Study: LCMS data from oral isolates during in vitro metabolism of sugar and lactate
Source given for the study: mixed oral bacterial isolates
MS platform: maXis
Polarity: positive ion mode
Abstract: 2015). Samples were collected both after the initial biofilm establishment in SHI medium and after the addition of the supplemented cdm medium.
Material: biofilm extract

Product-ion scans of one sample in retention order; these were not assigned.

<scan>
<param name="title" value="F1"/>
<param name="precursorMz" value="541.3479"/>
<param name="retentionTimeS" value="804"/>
<mz>541.345 539.442 477.101 476.099 475.101 474.102 473.100 472.105 301.288 300.288 283.283 282.279 270.974 260.074 226.961 196.113 173.113 172.114 150.127 122.055 117.055 116.050</mz>
<ab>941 161 207 258 957 731 879 159 291 470 627 1000 189 144 164 216 255 454 193 165 150 323</ab>
</scan>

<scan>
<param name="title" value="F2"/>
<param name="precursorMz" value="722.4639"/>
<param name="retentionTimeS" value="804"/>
<mz>722.459 717.478 686.436 685.432 542.502 534.337 533.342 507.324 497.279 473.102 469.277 443.317 420.888 336.931 241.153 226.952 217.104 189.139 150.125 137.128 135.105 128.143</mz>
<ab>458 49 200 1000 41 41 96 85 50 61 44 46 63 44 45 50 46 56 108 52 43 43</ab>
</scan>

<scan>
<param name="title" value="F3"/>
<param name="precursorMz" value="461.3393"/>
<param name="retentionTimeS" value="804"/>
<mz>461.336 459.375 459.317 458.407 444.466 443.329 418.397 394.214 393.261 336.920 327.226 323.235 295.216 277.255 270.976 259.097 226.951 180.975 173.103 135.007 132.984 116.051</mz>
<ab>1000 85 309 77 85 76 170 82 80 105 80 119 77 80 99 83 76 77 85 89 102 80</ab>
</scan>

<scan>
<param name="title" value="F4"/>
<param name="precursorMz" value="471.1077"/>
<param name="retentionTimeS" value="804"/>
<mz>471.105 469.552 469.377 468.540 468.460 467.538 466.539 429.313 343.192 282.282 270.971 270.876 265.958 212.201 208.079 200.950 174.111 173.120 172.115 135.000 117.059 116.052</mz>
<ab>1000 115 91 418 130 89 43 46 40 35 38 36 77 48 41 57 41 52 386 40 40 193</ab>
</scan>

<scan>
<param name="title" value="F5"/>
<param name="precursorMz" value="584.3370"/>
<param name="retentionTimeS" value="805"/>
<mz>584.333 582.414 582.350 541.398 539.519 538.516 455.179 442.764 395.214 380.955 367.229 363.242 300.288 299.214 282.280 268.079 226.958 194.113 172.113 156.138 150.126 116.054</mz>
<ab>1000 148 81 69 89 135 169 67 77 73 96 72 86 89 303 89 81 67 184 161 70 64</ab>
</scan>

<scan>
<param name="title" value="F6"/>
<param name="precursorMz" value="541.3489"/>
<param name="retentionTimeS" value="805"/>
<mz>541.346 539.514 539.443 538.523 478.096 477.098 474.110 473.102 406.943 404.919 336.924 310.306 301.291 300.288 284.286 283.282 282.278 256.251 200.952 172.113 150.130 116.053</mz>
<ab>143 101 149 111 99 89 105 255 90 121 146 109 230 396 96 185 1000 107 127 139 164 136</ab>
</scan>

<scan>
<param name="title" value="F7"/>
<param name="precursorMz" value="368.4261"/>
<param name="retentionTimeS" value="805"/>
<mz>368.424 366.181 366.139 352.371 352.326 338.207 301.217 299.128 284.812 253.138 241.042 231.089 225.173 201.076 198.962 186.136 184.884 167.999 161.121</mz>
<ab>1000 50 56 77 48 44 77 45 74 54 71 86 78 51 77 86 78 59 56</ab>
</scan>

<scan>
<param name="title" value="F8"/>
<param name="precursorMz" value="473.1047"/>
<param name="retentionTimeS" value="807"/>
<mz>473.103 471.389 471.324 471.105 470.465 470.384 453.313 430.315 397.167 336.939 286.025 270.978 231.116 200.950 173.117 172.115 158.964 135.002 128.141 120.049 117.058 116.053</mz>
<ab>231 56 59 380 94 86 26 26 29 23 46 52 24 38 36 1000 36 49 30 23 65 361</ab>
</scan>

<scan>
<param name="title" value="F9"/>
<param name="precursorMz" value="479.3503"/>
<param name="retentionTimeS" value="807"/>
<mz>479.348 477.334 476.330 465.255 461.337 460.297 441.316 441.120 440.130 319.995 314.250 298.319 297.907 291.073 257.307 257.267 256.254 226.951 216.918 211.032 199.137 173.114</mz>
<ab>1000 660 209 173 142 159 251 251 164 164 176 142 178 156 181 187 262 178 156 164 156 145</ab>
</scan>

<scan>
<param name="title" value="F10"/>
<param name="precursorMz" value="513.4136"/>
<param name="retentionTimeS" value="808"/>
<mz>513.410 511.555 511.525 511.384 510.556 510.371 510.317 475.322 473.109 469.450 468.368 466.247 362.920 304.209 283.852 283.264 273.076 261.133 256.256 228.236 226.950 136.112</mz>
<ab>1000 65 38 48 65 38 65 108 54 51 41 36 67 34 37 41 37 38 37 42 59 57</ab>
</scan>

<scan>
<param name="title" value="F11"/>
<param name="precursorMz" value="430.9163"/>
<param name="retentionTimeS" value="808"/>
<mz>429.369 429.314 428.434 428.284 413.470 411.360 387.227 383.843 364.993 362.925 341.270 258.768 251.997 226.950 215.131 203.142 196.017 185.128 167.989 159.966 150.090 137.108</mz>
<ab>478 281 250 147 120 106 108 132 115 115 106 111 130 1000 113 151 108 135 127 144 139 130</ab>
</scan>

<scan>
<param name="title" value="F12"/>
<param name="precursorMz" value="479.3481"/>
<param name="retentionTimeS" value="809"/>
<mz>479.351 477.419 477.337 476.420 476.331 461.399 443.326 442.308 441.293 439.462 439.358 439.286 439.134 436.380 277.915 258.928 256.265 242.290 240.264 201.164 172.116 168.996</mz>
<ab>903 275 1000 343 141 146 134 136 198 161 156 208 159 164 156 164 288 218 149 149 221 149</ab>
</scan>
